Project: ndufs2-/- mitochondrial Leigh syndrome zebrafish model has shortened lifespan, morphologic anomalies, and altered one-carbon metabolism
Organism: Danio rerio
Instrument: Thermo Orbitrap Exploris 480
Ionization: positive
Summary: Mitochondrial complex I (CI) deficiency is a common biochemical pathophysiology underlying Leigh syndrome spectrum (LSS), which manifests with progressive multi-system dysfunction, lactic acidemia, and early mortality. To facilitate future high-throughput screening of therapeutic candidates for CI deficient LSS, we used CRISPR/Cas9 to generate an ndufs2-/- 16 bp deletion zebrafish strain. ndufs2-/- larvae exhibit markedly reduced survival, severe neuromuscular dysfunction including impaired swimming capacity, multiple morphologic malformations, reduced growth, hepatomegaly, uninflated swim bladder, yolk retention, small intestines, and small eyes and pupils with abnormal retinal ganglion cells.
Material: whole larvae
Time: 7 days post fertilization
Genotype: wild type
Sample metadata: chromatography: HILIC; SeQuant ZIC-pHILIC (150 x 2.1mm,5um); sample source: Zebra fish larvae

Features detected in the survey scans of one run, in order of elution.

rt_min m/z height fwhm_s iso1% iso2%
8.37 875.866 1.1e5 10 126 -
8.37 637.233 1.1e5 10 - -
8.39 231.098 1.3e6 11 12 -
8.39 276.120 9.5e5 9 - -
8.39 272.172 4.1e5 16 - -
8.39 285.120 2.6e5 10 - -
8.39 264.056 1.4e5 14 - -
8.39 201.073 1.1e5 16 - -
8.39 372.072 9.6e4 9 - -
8.39 282.119 7.6e4 7 - -
8.41 275.053 1.4e6 9 - -
8.41 315.081 9.6e5 10 - -
8.41 166.108 8.2e5 21 - -
8.41 205.082 4.9e5 9 - -
8.41 270.149 4.7e5 43 - -
8.41 303.178 3.7e5 16 - -
8.41 480.102 3.3e5 9 - -
8.41 403.133 2.2e5 18 - -
8.41 304.115 2.2e5 13 - -
8.41 331.055 2.2e5 10 - -
8.41 174.128 1.9e5 67 - -
8.41 502.084 1.6e5 6 - -
8.41 136.022 1.6e5 27 - -
8.41 959.410 1.3e5 13 - -
8.41 1156.792 1.3e5 18 - -
8.41 326.097 1.2e5 11 - -
8.41 152.057 1.2e5 24 - -
8.44 331.046 1.4e6 13 10 -
8.44 858.393 4.2e5 18 - -
8.44 867.879 3.1e5 11 90 -
8.44 992.443 2.5e5 23 84 -
8.44 514.112 2.3e5 9 - -
8.44 346.021 1.9e5 10 - -
8.44 333.170 1.5e5 20 - -
8.44 165.114 1.4e5 13 - -
8.44 1175.831 1.4e5 16 - -
8.44 256.093 1.3e5 7 - -
8.44 174.076 1.2e5 23 - -
8.44 199.039 9.2e4 10 - -
8.46 289.163 5.5e5 10 - -
